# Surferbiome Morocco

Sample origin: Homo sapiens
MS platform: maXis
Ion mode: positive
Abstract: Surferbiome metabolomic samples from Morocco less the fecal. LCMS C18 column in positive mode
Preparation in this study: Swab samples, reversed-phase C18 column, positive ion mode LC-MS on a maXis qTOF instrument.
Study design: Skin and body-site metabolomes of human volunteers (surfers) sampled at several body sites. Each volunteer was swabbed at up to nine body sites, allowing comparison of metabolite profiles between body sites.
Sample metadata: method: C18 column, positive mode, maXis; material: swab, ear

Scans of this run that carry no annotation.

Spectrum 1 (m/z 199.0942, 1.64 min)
```text
105.0288[37.9]
108.0347[45.6]
108.0760[35.5]
111.0767[35.5]
112.0447[30.2]
121.0984[34.9]
123.0775[62.7]
137.1310[47.3]
141.0509[32.0]
147.0850[33.7]
153.0905[36.7]
155.0695[32.0]
159.0029[32.5]
159.1007[29.6]
159.9494[29.6]
165.0990[50.3]
174.9848[31.4]
179.1191[37.9]
180.0862[32.5]
183.1066[29.6]
189.1367[29.6]
199.0953[100.0]
```

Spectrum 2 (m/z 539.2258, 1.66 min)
```text
121.0372[20.1]
124.0520[26.4]
144.0843[19.5]
147.0464[20.8]
149.0589[16.5]
187.1298[16.2]
199.0564[19.5]
225.1098[62.4]
228.1575[16.8]
251.1234[16.8]
261.0612[18.2]
290.1998[16.8]
297.1219[17.5]
331.1305[19.1]
337.1043[100.0]
338.1108[72.6]
339.0268[19.1]
342.9398[17.5]
351.2096[18.2]
369.1136[17.8]
371.0559[18.5]
456.1969[19.5]
```

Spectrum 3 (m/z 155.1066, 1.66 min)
```text
80.9304[5.9]
95.0658[59.4]
113.9635[47.5]
119.0821[55.5]
121.0678[60.4]
127.0770[63.4]
136.9285[37.6]
137.0598[62.4]
137.0914[44.6]
152.0444[72.3]
155.1053[100.0]
```

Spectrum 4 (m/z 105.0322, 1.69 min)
```text
95.0542[36.9]
97.3021[3.8]
105.0335[100.0]
```

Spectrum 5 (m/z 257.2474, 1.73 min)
```text
97.0646[23.0]
105.0320[36.6]
117.0916[28.4]
125.0571[25.7]
139.1122[26.1]
141.0864[22.2]
143.0031[22.2]
152.0984[23.4]
163.0746[53.7]
164.0865[25.3]
186.0790[28.4]
191.0581[31.9]
197.1238[24.1]
199.0874[28.4]
201.0415[26.1]
210.0789[26.1]
212.0427[22.2]
213.0252[30.3]
223.1290[26.1]
229.0172[24.9]
240.1541[24.1]
257.2477[100.0]
```

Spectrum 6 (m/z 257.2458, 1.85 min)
```text
100.1204[31.4]
105.0654[29.6]
118.0939[34.3]
133.0846[43.2]
139.0324[29.1]
149.1074[31.0]
157.1234[32.9]
158.9327[35.2]
161.1003[28.6]
163.0756[60.1]
179.0764[34.7]
195.1130[30.1]
197.0476[31.9]
212.0773[31.4]
215.1891[31.0]
221.1171[28.2]
223.0546[26.8]
236.7312[30.5]
239.0953[30.5]
239.1477[100.0]
240.1501[36.6]
257.2459[36.2]
```

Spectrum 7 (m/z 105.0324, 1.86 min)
```text
81.8882[4.3]
105.0333[100.0]
```

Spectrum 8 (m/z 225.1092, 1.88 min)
```text
94.1262[31.5]
105.0309[36.9]
106.0357[35.3]
118.0509[34.8]
123.0798[40.1]
125.0950[40.1]
127.1134[37.4]
151.1072[39.6]
157.0439[30.0]
159.9721[31.5]
165.0914[33.2]
172.9633[28.9]
189.1314[36.4]
191.1406[35.8]
197.1260[30.5]
198.1881[36.9]
207.1378[49.2]
207.1703[34.2]
209.1263[31.5]
209.1548[31.5]
209.1919[42.2]
225.1127[100.0]
```

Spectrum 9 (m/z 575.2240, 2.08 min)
```text
129.1111[12.0]
149.0601[13.1]
188.0831[12.2]
200.1267[15.3]
216.1091[12.0]
240.1266[13.9]
241.1226[14.3]
242.1763[15.3]
261.1083[66.1]
265.1469[14.3]
328.0345[12.2]
336.7690[13.9]
337.1050[64.7]
337.1428[12.4]
338.1054[26.9]
342.1309[13.1]
365.1390[100.0]
366.1430[47.8]
366.2015[12.4]
367.1451[19.1]
528.2780[14.3]
529.1190[13.7]
```

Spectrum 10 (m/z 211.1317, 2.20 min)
```text
87.0158[4.1]
95.0446[4.9]
99.0295[4.1]
99.0429[5.3]
105.0330[46.7]
106.0365[7.0]
111.9416[6.1]
121.1029[4.6]
123.0457[4.8]
125.0556[4.3]
134.0132[6.1]
137.0589[5.7]
140.0453[5.3]
141.1077[4.4]
149.0598[100.0]
150.0656[10.9]
163.0425[7.1]
169.0173[6.7]
169.0484[4.4]
189.0466[4.5]
193.1252[10.0]
195.1236[8.0]
```

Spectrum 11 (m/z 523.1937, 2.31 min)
```text
138.0544[6.6]
147.1163[6.4]
153.0905[7.1]
180.0862[6.2]
195.0992[17.0]
195.1325[7.6]
199.0929[7.1]
209.0803[10.3]
215.0551[7.5]
217.1211[7.2]
250.1573[7.3]
268.0907[7.0]
269.1203[7.1]
283.1476[6.6]
299.1480[6.8]
325.0740[6.3]
337.1041[100.0]
337.1571[12.7]
338.1056[18.4]
433.1143[6.8]
434.1160[6.4]
453.1070[6.8]
```

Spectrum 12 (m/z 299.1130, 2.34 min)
```text
93.0684[38.5]
100.1146[35.7]
105.0696[35.2]
113.0000[34.6]
114.0867[37.9]
122.0872[39.0]
153.0906[47.2]
179.0288[55.5]
179.1033[41.2]
186.0872[41.7]
203.0648[39.0]
207.0988[65.4]
227.0600[34.1]
235.0919[35.2]
241.1039[36.8]
259.0585[44.5]
268.0706[100.0]
277.0735[36.3]
281.9993[39.6]
283.1956[50.0]
291.0338[34.1]
297.1272[47.8]
```

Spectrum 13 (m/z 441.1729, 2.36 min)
```text
110.0714[9.2]
110.9742[9.7]
117.0917[9.1]
137.0590[9.5]
155.1118[9.2]
163.0773[9.9]
163.1128[10.0]
197.0396[11.5]
233.0802[44.1]
241.1473[10.5]
243.0992[9.1]
255.1533[8.9]
257.0972[9.9]
257.1322[10.6]
265.1406[10.0]
268.9153[8.9]
283.1523[22.1]
287.1133[9.7]
288.2024[9.5]
308.1713[9.5]
407.1943[9.5]
441.1708[100.0]
```

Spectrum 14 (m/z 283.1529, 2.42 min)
```text
85.0998[10.2]
89.9649[11.0]
91.0505[10.0]
99.0770[11.8]
111.1145[11.3]
113.0909[10.4]
119.0834[10.5]
123.0754[11.1]
125.0972[10.7]
134.0685[10.0]
173.0941[11.9]
189.1245[17.1]
199.0510[11.5]
229.0414[11.0]
239.1541[10.4]
247.1677[11.3]
252.0760[10.7]
260.8881[11.1]
264.0938[14.4]
265.1412[20.4]
281.2321[10.8]
283.1513[100.0]
```

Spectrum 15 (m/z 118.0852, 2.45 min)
```text
117.0724[30.6]
117.0988[27.0]
118.0466[29.0]
118.0618[18.7]
118.0855[100.0]
```

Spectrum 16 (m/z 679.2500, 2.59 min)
```text
181.0510[5.4]
245.0929[4.0]
248.0011[4.2]
299.1920[4.4]
337.1051[40.5]
338.1082[10.7]
341.1276[4.4]
365.1375[100.0]
365.1945[9.0]
366.1360[28.5]
367.2063[4.1]
```

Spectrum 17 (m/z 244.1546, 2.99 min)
```text
81.0718[56.6]
95.0872[52.0]
97.0673[50.4]
120.0768[47.3]
122.8527[60.4]
125.0933[48.8]
133.0997[49.6]
135.1155[57.4]
162.0911[50.4]
166.1274[50.4]
169.1310[48.1]
171.1016[79.1]
209.1128[47.3]
211.0799[51.2]
215.1223[46.5]
219.0735[52.0]
225.1542[84.5]
226.1114[48.1]
226.1417[48.1]
227.1278[100.0]
227.1594[57.4]
244.1567[71.3]
```

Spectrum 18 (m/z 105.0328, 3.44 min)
```text
77.0350[13.0]
97.0003[1.2]
105.0327[100.0]
```

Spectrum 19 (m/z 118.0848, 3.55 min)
```text
91.0504[11.2]
100.0449[8.9]
106.8601[7.9]
118.0855[100.0]
```

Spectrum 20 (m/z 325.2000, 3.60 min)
```text
76.0385[44.1]
91.0523[30.5]
95.0834[34.4]
97.0650[25.1]
119.0858[31.9]
122.0674[26.9]
125.0972[60.6]
151.1145[25.8]
157.0812[26.2]
159.0431[28.3]
169.0897[28.3]
175.0743[31.5]
184.0972[25.4]
210.0876[25.4]
229.0323[25.8]
232.0658[25.8]
251.1650[71.3]
291.1884[33.0]
307.1713[25.1]
323.1488[31.5]
323.1792[28.3]
325.2032[100.0]
```

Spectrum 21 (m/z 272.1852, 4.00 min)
```text
75.0931[33.6]
76.0401[62.8]
81.0663[26.5]
83.0490[32.3]
93.0702[24.7]
95.0829[38.6]
105.0328[63.2]
139.1097[24.2]
151.1509[70.8]
161.1558[29.2]
162.1643[29.2]
179.1460[25.6]
213.0918[28.2]
215.1662[28.7]
221.1555[27.3]
225.1675[24.7]
226.2217[35.0]
229.0832[27.8]
244.1008[25.1]
255.1845[24.7]
256.1911[26.5]
272.1840[100.0]
```

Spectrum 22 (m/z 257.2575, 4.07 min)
```text
105.0325[22.5]
106.0350[7.3]
163.0755[100.0]
164.0783[9.3]
212.2010[6.5]
213.2047[4.4]
239.1295[20.2]
257.2586[11.4]
```

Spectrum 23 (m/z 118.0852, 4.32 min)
```text
96.0063[14.8]
101.0556[21.9]
118.0866[100.0]
```

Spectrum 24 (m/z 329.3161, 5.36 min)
```text
103.0314[4.4]
107.0840[5.4]
123.1183[6.3]
149.0589[100.0]
149.1293[7.6]
153.1296[4.6]
155.1047[6.5]
165.1268[4.4]
173.1192[7.8]
195.1308[9.7]
196.1471[4.5]
243.1294[4.7]
265.2105[6.0]
268.2637[80.8]
269.2632[11.4]
277.2147[7.3]
278.2148[6.1]
279.2311[5.1]
293.2087[9.3]
294.2153[5.3]
295.2249[18.2]
329.3163[54.1]
```

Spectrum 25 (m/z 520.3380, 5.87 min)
```text
104.1040[34.5]
117.0899[19.2]
149.0608[70.1]
150.0622[33.7]
157.1258[19.5]
161.1280[37.5]
184.0742[47.1]
193.0871[22.7]
233.0724[20.0]
234.1658[23.6]
235.1311[35.1]
259.1200[20.0]
263.2110[19.5]
307.1176[25.2]
337.1067[29.3]
340.1512[18.4]
361.2306[28.2]
362.2817[19.7]
465.1395[20.8]
517.3330[18.9]
518.2747[26.6]
520.3378[100.0]
```

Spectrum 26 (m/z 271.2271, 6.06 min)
```text
85.0630[11.4]
87.0435[8.0]
95.0836[10.8]
97.1024[8.8]
99.0794[13.2]
107.0849[13.1]
109.1006[13.6]
113.0952[18.7]
133.1033[6.8]
153.1617[7.7]
156.1481[6.7]
161.1331[9.9]
171.1404[7.0]
186.1330[7.9]
197.1620[7.3]
207.2146[19.2]
211.0305[7.3]
217.2045[11.1]
234.1902[6.8]
253.2173[14.8]
259.1598[6.9]
271.2258[100.0]
```

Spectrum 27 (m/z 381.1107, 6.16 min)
```text
104.0855[13.2]
121.0677[12.8]
128.0627[11.0]
130.0817[10.8]
135.0437[10.4]
136.0830[10.8]
157.0984[10.6]
163.1125[12.2]
173.1383[11.4]
199.1432[9.1]
247.1697[11.6]
287.1969[11.4]
306.1603[12.2]
316.0584[9.7]
317.2151[10.6]
338.2035[9.9]
357.1991[11.4]
363.2812[11.4]
363.3571[11.2]
379.1577[14.7]
379.2502[17.0]
381.1107[100.0]
```

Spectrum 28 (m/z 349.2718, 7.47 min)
```text
99.1143[5.8]
120.0852[6.5]
127.1149[6.2]
133.0893[6.2]
149.9993[7.6]
151.0955[20.3]
151.1189[8.2]
152.1029[6.5]
174.0967[6.6]
179.1054[6.2]
180.1205[7.1]
183.2152[5.9]
237.1960[8.0]
245.0985[8.1]
267.2120[6.5]
276.1438[6.3]
307.1994[6.2]
329.1577[6.6]
331.2929[7.7]
333.3021[10.4]
334.3104[6.3]
349.2710[100.0]
```

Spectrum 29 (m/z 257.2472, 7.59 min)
```text
83.0924[11.5]
85.1043[7.1]
89.0543[6.8]
95.0855[12.4]
97.0628[21.3]
103.0723[12.8]
109.1004[12.4]
110.1043[6.8]
121.1075[7.8]
139.1093[6.9]
151.1434[7.5]
154.1324[6.9]
157.1232[10.0]
163.0766[11.5]
181.1599[8.3]
185.1523[9.6]
214.1877[7.9]
215.2034[7.8]
220.2161[7.0]
237.2191[10.7]
238.2272[15.4]
257.2464[100.0]
```

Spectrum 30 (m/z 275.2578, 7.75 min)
```text
95.0987[31.8]
99.1124[15.7]
103.0738[14.2]
107.0717[24.3]
107.1026[20.6]
121.1002[21.7]
127.0814[14.2]
163.1124[25.1]
169.8865[20.2]
182.1137[18.7]
195.1350[20.6]
205.1945[22.9]
218.2001[18.0]
229.2214[21.0]
233.1325[16.1]
245.1173[15.7]
257.2475[100.0]
257.2952[24.0]
259.1820[16.9]
273.1395[15.4]
275.2590[18.7]
```

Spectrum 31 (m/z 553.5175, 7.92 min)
```text
109.0981[46.0]
123.1182[23.7]
157.1193[26.8]
185.1560[21.5]
189.1636[31.9]
199.1728[24.9]
215.1788[27.7]
235.2446[24.9]
239.1564[21.8]
253.2507[20.9]
265.2544[100.0]
271.2608[25.4]
282.2040[28.5]
283.2661[83.6]
285.2090[20.3]
297.2841[27.1]
298.2006[28.5]
338.1007[20.3]
517.4885[26.6]
551.3189[55.9]
551.3780[34.2]
551.6385[26.6]
```

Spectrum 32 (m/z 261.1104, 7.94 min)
```text
97.0980[12.8]
123.0794[9.3]
127.0723[5.2]
201.1707[13.9]
207.1439[10.7]
225.1523[13.9]
226.1518[22.3]
227.1612[3.2]
253.2918[1.7]
261.1110[100.0]
```

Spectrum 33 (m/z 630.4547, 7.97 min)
```text
105.0298[19.1]
117.0676[13.6]
121.1047[12.8]
133.0852[14.1]
149.0588[88.4]
163.0792[13.8]
193.0853[20.2]
221.0872[14.0]
233.0929[16.1]
246.0954[14.0]
297.2481[14.0]
307.2426[15.3]
321.1676[16.3]
337.1117[21.2]
420.2894[13.0]
425.3596[19.6]
426.3666[18.7]
441.2547[17.7]
443.3575[30.2]
627.4525[16.9]
628.4589[19.1]
630.4532[100.0]
```

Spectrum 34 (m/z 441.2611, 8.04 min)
```text
87.0434[9.2]
96.0918[9.0]
105.0673[10.1]
109.0991[17.6]
111.1142[10.5]
134.1049[12.7]
137.1307[9.0]
140.0819[13.2]
141.0955[10.5]
163.1427[9.8]
183.1721[9.8]
205.1916[10.1]
259.2107[10.0]
275.1899[10.3]
329.2587[12.7]
349.1740[10.1]
395.3385[9.2]
421.3517[10.1]
423.3553[15.0]
426.3814[9.5]
439.3238[10.9]
441.2614[100.0]
```

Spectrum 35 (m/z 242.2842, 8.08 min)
```text
85.1014[21.3]
91.9592[18.8]
133.0986[10.7]
136.1223[15.8]
163.8240[6.3]
181.1198[13.7]
196.1722[15.8]
203.1182[19.7]
207.1441[14.8]
207.8228[18.0]
215.2065[10.1]
218.8349[3.0]
227.1644[10.7]
239.8088[12.0]
242.2834[100.0]
```

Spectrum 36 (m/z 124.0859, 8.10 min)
```text
123.0574[7.0]
123.0905[11.1]
124.0362[39.8]
124.0862[100.0]
```

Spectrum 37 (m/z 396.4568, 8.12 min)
```text
105.0347[3.3]
108.0862[3.3]
121.1004[3.3]
133.0871[3.5]
133.1031[3.2]
137.1610[3.4]
159.1190[3.9]
170.8621[3.6]
174.9924[4.0]
175.0240[3.4]
189.1665[3.3]
195.1128[3.2]
201.0186[5.8]
211.1478[5.1]
214.2539[3.2]
228.2682[5.0]
229.2713[3.4]
255.2265[3.6]
269.1884[3.3]
337.1089[4.5]
377.2788[3.7]
396.4563[100.0]
```

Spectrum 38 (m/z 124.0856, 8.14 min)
```text
77.9344[0.8]
83.0598[10.9]
115.9626[5.8]
116.1383[7.7]
124.0870[100.0]
```

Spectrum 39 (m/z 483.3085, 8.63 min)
```text
97.0471[4.1]
140.0678[3.5]
150.0748[3.4]
157.1181[3.0]
183.8157[3.3]
195.1349[3.4]
199.1317[3.1]
225.0986[3.2]
287.0247[2.9]
328.1342[3.2]
336.9138[3.6]
337.1033[15.1]
367.1938[3.3]
369.2729[3.3]
419.3241[4.0]
455.3387[3.5]
465.3985[3.5]
467.3752[3.9]
480.5545[3.6]
481.3657[8.3]
481.5429[3.3]
483.3072[100.0]
```

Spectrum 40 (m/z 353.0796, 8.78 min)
```text
99.0433[31.1]
103.0780[36.6]
111.0913[26.3]
141.0957[20.3]
158.9678[21.5]
161.1278[21.1]
179.1138[21.5]
183.0864[23.1]
203.0505[18.7]
205.1208[25.5]
237.2209[20.7]
254.1631[19.9]
266.1672[21.5]
284.2535[17.9]
284.2904[17.1]
290.8979[21.9]
292.9732[20.7]
333.2076[39.0]
351.1375[20.7]
351.1799[47.8]
351.2129[100.0]
353.0802[69.3]
```

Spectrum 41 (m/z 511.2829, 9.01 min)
```text
99.0788[5.6]
124.1006[6.6]
142.9390[100.0]
144.9433[6.0]
148.1790[5.7]
162.1364[6.4]
200.1290[6.2]
211.1315[6.6]
221.1341[6.2]
227.0836[6.5]
250.0816[6.6]
255.2511[6.8]
262.2619[6.2]
263.2496[5.7]
267.1520[6.5]
283.2185[7.5]
365.1329[11.2]
423.2907[6.1]
469.3720[6.8]
493.4157[6.1]
509.3866[6.6]
511.2828[45.4]
```

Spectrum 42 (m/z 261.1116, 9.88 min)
```text
90.9745[22.3]
97.0786[15.5]
127.0725[15.8]
135.0068[25.4]
149.0953[19.6]
158.9639[14.8]
176.1094[10.0]
185.1093[6.5]
218.1417[22.0]
221.0403[19.9]
225.1557[17.9]
227.1617[8.9]
236.1688[10.7]
242.0677[12.4]
245.1394[13.1]
261.1134[100.0]
```

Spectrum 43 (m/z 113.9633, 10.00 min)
```text
90.9471[8.4]
99.0045[3.6]
100.9427[5.0]
101.0114[3.6]
102.8922[3.2]
104.0037[2.6]
108.0138[4.6]
109.8813[3.6]
111.0869[1.4]
113.9629[100.0]
```
